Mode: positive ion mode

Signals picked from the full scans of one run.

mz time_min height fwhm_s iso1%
245.099 10.42 2.4e3 7 -
218.151 10.44 2.9e3 21 -
236.070 10.44 5.6e3 3 -
199.187 10.47 3.7e3 49 -
301.075 10.47 2.4e3 29 -
235.043 10.48 2.4e3 8 -
312.153 10.49 3.0e3 4 -
152.118 10.49 2.7e3 70 -
164.116 10.49 3.0e3 20 -
132.101 10.49 2.3e3 4 -
138.102 10.50 8.0e3 146 -
191.128 10.50 2.3e3 12 -
284.297 10.50 1.8e4 2 -
393.214 10.50 9.4e3 2 -
141.000 10.50 8.4e3 1 -
280.099 10.50 6.7e3 2 -
316.929 10.50 5.4e3 2 -
302.085 10.50 2.6e3 2 -
339.351 10.50 2.6e3 3 -
147.090 10.50 2.3e3 11 -
111.091 10.51 1.3e4 83 9
150.102 10.51 6.2e3 17 -
338.340 10.51 2.4e3 11 -
230.138 10.51 3.2e3 2 -
139.099 10.52 2.3e3 7 -
97.075 10.53 6.7e3 5 -
126.066 10.56 2.6e3 11 -
312.155 10.56 2.3e3 3 -
437.194 10.57 7.7e3 5 -
588.529 10.57 5.1e3 3 41
529.276 10.57 4.7e3 3 23
220.023 10.57 2.8e3 3 -
663.494 10.57 5.8e3 6 -
236.070 10.58 1.3e4 4 -
149.931 10.58 1.3e4 2 -
217.107 10.58 1.2e4 5 -
534.484 10.58 1.1e4 3 34
301.074 10.58 7.7e3 3 20
326.877 10.58 7.7e3 3 -
573.301 10.58 5.4e3 3 -
254.141 10.58 5.2e3 3 -
447.905 10.58 4.4e3 2 -
316.931 10.58 3.1e3 2 -
243.941 10.58 3.0e3 3 -
677.507 10.58 2.8e3 4 45
188.957 10.58 2.5e3 2 -
444.329 10.58 2.5e3 4 26
377.179 10.58 2.3e3 4 -
190.958 10.58 2.3e3 2 -
713.440 10.58 1.3e4 2 -
121.966 10.58 1.3e4 2 -
189.112 10.58 6.4e3 9 -
123.963 10.58 6.4e3 2 -
441.296 10.58 6.1e3 2 -
425.214 10.58 5.9e3 2 -
204.123 10.58 4.6e3 3 -
177.113 10.58 4.1e3 7 -
337.102 10.58 4.0e3 2 -
191.128 10.58 3.9e3 3 -
62.930 10.58 3.3e3 1 -
561.409 10.58 3.1e3 2 35
637.483 10.58 3.1e3 3 -
175.098 10.58 2.9e3 9 -
216.125 10.58 2.8e3 4 -
176.117 10.58 2.6e3 16 -
879.734 10.58 2.5e3 2 -
148.086 10.59 1.1e4 3 -
532.381 10.59 6.3e3 5 -
162.102 10.59 4.6e3 126 -
207.123 10.59 4.4e3 2 -
661.350 10.59 4.2e3 2 -
666.482 10.59 1.8e4 1 -
854.566 10.59 1.7e4 2 -
437.238 10.59 1.5e4 2 -
880.584 10.59 1.1e4 1 -
213.111 10.59 4.1e3 2 -
749.517 10.60 1.6e4 2 -
884.598 10.60 1.5e4 2 -
858.589 10.60 1.3e4 1 -
721.472 10.60 1.3e4 2 -
896.543 10.60 1.1e4 2 46
309.088 10.60 1.0e4 2 -
870.541 10.60 1.8e4 2 -
257.939 10.60 1.3e4 2 -
383.785 10.60 1.3e4 2 -
766.053 10.60 1.2e4 1 -
216.950 10.60 1.2e4 2 -
784.866 10.60 1.0e4 1 -
729.523 10.60 1.0e4 2 -
456.757 10.60 9.7e3 1 -
843.528 10.60 9.2e3 2 -
856.573 10.60 8.6e3 2 -
860.613 10.60 8.5e3 2 -
417.796 10.60 7.3e3 2 -
738.524 10.60 6.7e3 2 -
697.448 10.60 6.3e3 2 -
859.611 10.60 5.9e3 2 -
803.519 10.60 5.9e3 3 -
404.783 10.61 1.8e4 2 59
689.557 10.61 1.8e4 2 -
380.264 10.61 1.8e4 2 -
731.597 10.61 1.7e4 2 -
707.540 10.61 1.7e4 2 -
386.760 10.61 1.7e4 2 52
601.517 10.61 1.6e4 2 42
797.622 10.61 1.6e4 2 -
364.261 10.61 1.6e4 2 -
405.789 10.61 1.6e4 2 50
716.514 10.61 1.5e4 2 -
750.037 10.61 1.5e4 1 -
382.746 10.61 1.5e4 2 -
425.783 10.61 1.5e4 2 -
390.767 10.61 1.4e4 1 -
476.312 10.61 1.3e4 2 -
753.543 10.61 1.3e4 2 -
331.842 10.61 1.2e4 2 -
394.753 10.61 1.2e4 2 -
464.348 10.61 1.2e4 2 -
535.507 10.61 1.2e4 2 -
838.623 10.61 1.2e4 2 -
490.810 10.61 1.1e4 2 -
730.582 10.61 1.1e4 2 -
806.083 10.61 1.1e4 1 -
472.732 10.61 1.0e4 3 -
362.759 10.61 1.0e4 2 -
729.584 10.61 9.6e3 2 -
820.609 10.61 9.2e3 2 -
736.586 10.61 9.2e3 2 -
385.277 10.61 9.1e3 2 -
336.219 10.61 8.9e3 2 -
410.761 10.61 8.8e3 1 -
360.845 10.61 8.6e3 2 -
473.737 10.61 8.6e3 2 -
478.761 10.61 8.6e3 1 -
384.282 10.61 8.5e3 1 -
594.485 10.61 8.5e3 2 -
822.637 10.61 8.1e3 2 -
380.771 10.61 8.0e3 2 -
422.229 10.61 8.0e3 2 -
717.575 10.61 7.9e3 2 -
360.221 10.61 7.9e3 2 -
357.741 10.61 7.8e3 2 -
264.268 10.61 5.6e3 2 -
486.743 10.61 5.4e3 2 -
485.740 10.61 5.1e3 3 -
295.169 10.61 5.1e3 3 -
674.509 10.61 5.0e3 2 -
739.467 10.61 5.0e3 1 -
492.341 10.61 4.8e3 2 -
559.509 10.61 4.0e3 2 -
362.235 10.61 1.7e4 2 -
575.503 10.61 1.6e4 3 48
242.913 10.61 1.6e4 4 -
248.900 10.61 1.5e4 6 -
381.740 10.61 1.5e4 2 48
347.817 10.61 1.5e4 8 -
335.168 10.61 1.4e4 3 -
425.311 10.61 1.3e4 2 -
143.980 10.61 1.3e4 2 -
421.225 10.61 1.1e4 2 -
361.272 10.61 9.4e3 3 -
408.770 10.61 7.9e3 2 -
585.521 10.61 7.5e3 2 -
373.271 10.61 7.3e3 2 -
421.776 10.61 6.9e3 2 -
629.547 10.61 6.0e3 3 -
223.987 10.61 6.0e3 3 -
599.499 10.61 5.9e3 3 -
395.249 10.61 5.8e3 1 -
484.729 10.61 5.7e3 2 -
463.266 10.61 5.5e3 2 -
611.539 10.61 5.4e3 2 -
377.737 10.61 5.4e3 3 -
434.306 10.61 5.0e3 3 -
316.910 10.61 4.9e3 2 -
435.311 10.61 4.7e3 2 -
481.234 10.61 4.4e3 3 -
435.805 10.61 4.4e3 2 -
100.956 10.62 1.7e4 3 -
369.740 10.62 1.3e4 3 72
299.891 10.62 1.0e4 3 -
420.762 10.62 9.5e3 2 -
265.900 10.62 7.2e3 4 -
378.210 10.62 6.7e3 2 -
472.239 10.62 6.4e3 3 -
481.724 10.62 3.9e3 2 -
300.891 10.62 3.8e3 3 -
167.984 10.62 9.7e3 2 -
135.991 10.62 5.9e3 4 -
173.929 10.62 5.7e3 13 -
625.511 10.62 4.8e3 3 -
953.429 10.63 1.2e4 1 -
969.418 10.63 8.7e3 1 -
941.396 10.63 6.8e3 1 -
981.444 10.63 4.7e3 2 -
327.201 10.63 4.1e3 3 -
94.965 10.63 3.4e3 4 -
207.125 10.63 2.8e3 3 -
126.970 10.63 1.4e4 3 -
140.995 10.63 1.1e4 1 -
238.943 10.63 8.3e3 3 -
127.966 10.63 8.3e3 4 -
259.895 10.63 8.0e3 6 -
108.961 10.63 7.2e3 4 -
254.912 10.63 7.1e3 2 -
197.915 10.63 6.7e3 3 -
213.888 10.63 6.6e3 2 -
243.922 10.63 5.9e3 5 -
117.959 10.63 5.9e3 7 -
155.974 10.63 5.9e3 2 -
277.856 10.63 5.3e3 3 -
245.914 10.63 4.9e3 5 -
279.859 10.63 3.7e3 4 -
490.218 10.63 3.1e3 2 -
133.927 10.64 1.4e4 3 -
91.504 10.64 1.1e4 5 -
186.955 10.64 9.6e3 7 -
303.883 10.64 8.2e3 7 28
149.081 10.64 6.7e3 6 -
148.085 10.64 6.7e3 5 -
370.358 10.64 6.4e3 3 -
266.935 10.64 4.9e3 3 -
201.975 10.64 4.8e3 4 -
282.910 10.64 4.7e3 1 -
296.859 10.64 4.6e3 3 -
184.984 10.64 4.2e3 6 -
280.887 10.64 3.6e3 3 -
69.996 10.64 3.2e3 2 -
204.890 10.64 3.0e3 6 -
305.904 10.64 2.8e3 5 -
348.826 10.64 2.4e3 5 -
134.070 10.64 2.3e3 2 -
184.002 10.64 1.5e4 13 -
163.098 10.64 8.9e3 8 -
165.112 10.64 8.8e3 5 -
99.513 10.64 8.7e3 6 -
156.986 10.64 7.5e3 6 -
90.008 10.64 5.5e3 3 -
101.952 10.64 4.6e3 3 -
209.938 10.64 4.1e3 4 -
227.945 10.64 3.6e3 9 -
91.008 10.64 2.3e3 5 -
125.082 10.65 1.1e4 7 -
278.891 10.65 1.1e4 5 -
72.937 10.65 3.8e3 45 -
100.509 10.65 3.7e3 7 -
252.971 10.65 3.4e3 5 -
229.139 10.65 2.9e3 29 -
250.893 10.65 2.7e3 2 -
68.993 10.66 1.3e4 7 -
231.904 10.66 6.3e3 6 -
294.865 10.66 4.1e3 6 -
293.856 10.66 3.5e3 5 -
99.986 10.66 3.0e3 5 -
127.457 10.66 3.0e3 8 -
234.999 10.66 2.6e3 2 -
195.991 10.66 2.4e3 5 -
82.014 10.66 7.9e3 16 -
88.509 10.66 3.1e3 7 -
69.994 10.66 3.0e3 3 -
258.887 10.67 1.6e4 24 -
276.895 10.67 1.1e4 34 -
98.512 10.67 1.0e4 18 -
136.462 10.67 5.6e3 8 -
118.065 10.67 1.3e4 11 -
61.008 10.67 8.4e3 9 -
167.551 10.67 4.0e3 3 -
209.944 10.67 3.5e3 14 -
149.956 10.68 6.8e3 8 -
73.532 10.68 4.6e3 10 -
56.966 10.68 4.2e3 15 -
203.916 10.68 2.3e3 11 -
275.888 10.68 1.6e4 9 -
272.933 10.68 7.7e3 11 -
189.962 10.68 4.6e3 4 -
360.851 10.68 2.6e3 7 -
217.952 10.68 2.5e3 6 -
123.040 10.69 1.5e4 15 -
239.966 10.69 1.5e4 8 -
257.975 10.69 4.3e3 6 -
315.879 10.69 3.4e3 12 -
233.965 10.69 3.1e3 10 -
392.814 10.69 1.1e4 7 13
176.971 10.69 7.5e3 15 -
89.940 10.69 5.0e3 12 -
215.924 10.69 4.9e3 8 -
167.548 10.69 4.5e3 19 -
128.476 10.69 2.6e3 7 -
154.004 10.70 4.5e3 15 -
372.868 10.70 3.8e3 10 32
461.800 10.70 2.3e3 7 -
297.875 10.71 8.5e3 12 28
273.951 10.71 6.5e3 9 -
278.027 10.71 3.2e3 13 -
410.821 10.71 2.3e3 4 -
237.907 10.71 6.6e3 7 -
325.870 10.71 4.1e3 10 -
349.855 10.71 2.8e3 7 -
156.041 10.72 6.6e3 10 -
189.959 10.72 3.3e3 2 -
244.946 10.72 5.3e3 13 -
256.954 10.72 3.3e3 3 -
255.010 10.72 2.7e3 11 -
226.955 10.73 3.6e3 5 -
168.565 10.73 2.3e3 22 -
236.939 10.73 1.1e4 20 -
223.987 10.73 3.3e3 4 -
282.907 10.73 3.0e3 6 -
171.992 10.74 1.5e4 22 -
237.910 10.74 5.4e3 4 -
102.013 10.74 3.6e3 48 -
148.976 10.74 6.5e3 17 -
168.023 10.74 4.0e3 10 -
185.117 10.75 5.1e3 3 -
199.188 10.75 4.3e3 76 -
338.901 10.75 3.2e3 13 -
290.945 10.76 2.8e3 8 -
302.925 10.78 7.0e3 19 -
279.092 10.79 6.5e3 58 -
237.907 10.80 4.2e3 3 -
231.904 10.81 3.3e3 8 -
363.895 10.81 3.2e3 19 -
156.965 10.81 2.5e3 23 -
407.829 10.81 2.6e3 7 -
322.870 10.82 2.6e3 7 -
252.971 10.83 2.6e3 6 -
218.974 10.84 1.2e4 29 -
298.045 10.84 3.6e3 3 -
115.977 10.86 4.7e3 5 -
199.976 10.86 4.0e3 26 -
261.898 10.86 4.9e3 16 -
90.008 10.88 2.8e3 3 -
272.933 10.89 3.4e3 2 -
158.482 10.89 3.1e3 28 -
111.972 10.90 1.2e4 7 -
155.990 10.90 4.8e3 10 -
168.023 10.90 2.6e3 18 -
252.971 10.90 3.0e3 3 -
307.904 10.91 5.0e3 44 -
152.996 10.91 3.7e3 18 -
136.951 10.91 2.3e3 20 -
166.469 10.91 4.6e3 28 -
165.049 10.91 3.6e3 2 -
243.919 10.92 2.3e3 3 -
318.898 10.92 8.6e3 25 -
259.895 10.93 8.6e3 22 -
175.535 10.93 3.1e3 32 -
288.920 10.93 2.8e3 4 -
114.074 10.94 1.1e4 22 -
277.867 10.94 4.1e3 9 -
157.464 10.94 3.0e3 24 -
304.895 10.94 2.3e3 14 -
234.949 10.95 6.1e3 2 -
216.086 10.95 2.4e3 7 -
210.935 10.95 3.0e3 30 -
219.896 10.96 5.9e3 8 -
152.995 10.96 3.3e3 24 -
234.946 10.97 6.9e3 4 -
334.871 10.97 6.1e3 25 -
295.880 10.97 4.2e3 35 -
131.086 11.00 9.5e3 1 -
77.039 11.00 9.5e3 1 -
88.022 11.00 9.5e3 2 -
100.112 11.00 7.9e3 2 -
368.846 11.00 6.2e3 3 -
280.094 11.00 5.7e3 2 -
229.143 11.00 5.0e3 3 -
200.995 11.01 1.1e4 36 -
323.878 11.01 5.6e3 30 -
288.920 11.01 3.5e3 6 -
321.894 11.01 2.4e3 37 -
341.887 11.01 2.4e3 6 -
291.928 11.01 2.3e3 14 -
279.910 11.02 3.7e3 26 -
252.971 11.02 2.7e3 3 -
336.908 11.03 4.3e3 37 -
243.919 11.03 2.3e3 4 -
275.888 11.03 2.6e3 3 -
142.972 11.05 1.1e4 5 -
145.955 11.05 5.4e3 35 -
202.997 11.05 3.2e3 19 -
220.166 11.05 2.4e3 10 -
305.897 11.05 4.9e3 11 -
325.915 11.06 3.8e3 50 -
252.968 11.06 2.4e3 2 -
236.939 11.07 7.4e3 12 -
193.928 11.07 3.2e3 32 -
266.878 11.07 2.7e3 5 -
275.888 11.07 2.4e3 1 -
257.979 11.07 2.3e3 2 -
261.898 11.08 4.5e3 12 -
297.868 11.08 3.0e3 38 -
219.899 11.08 5.2e3 4 -
260.922 11.08 4.9e3 5 -
155.975 11.09 4.4e3 4 -
272.933 11.09 3.1e3 3 -
290.944 11.09 2.7e3 18 -
195.959 11.10 5.5e3 32 -
239.966 11.11 2.4e3 11 -
142.971 11.12 1.2e4 6 -
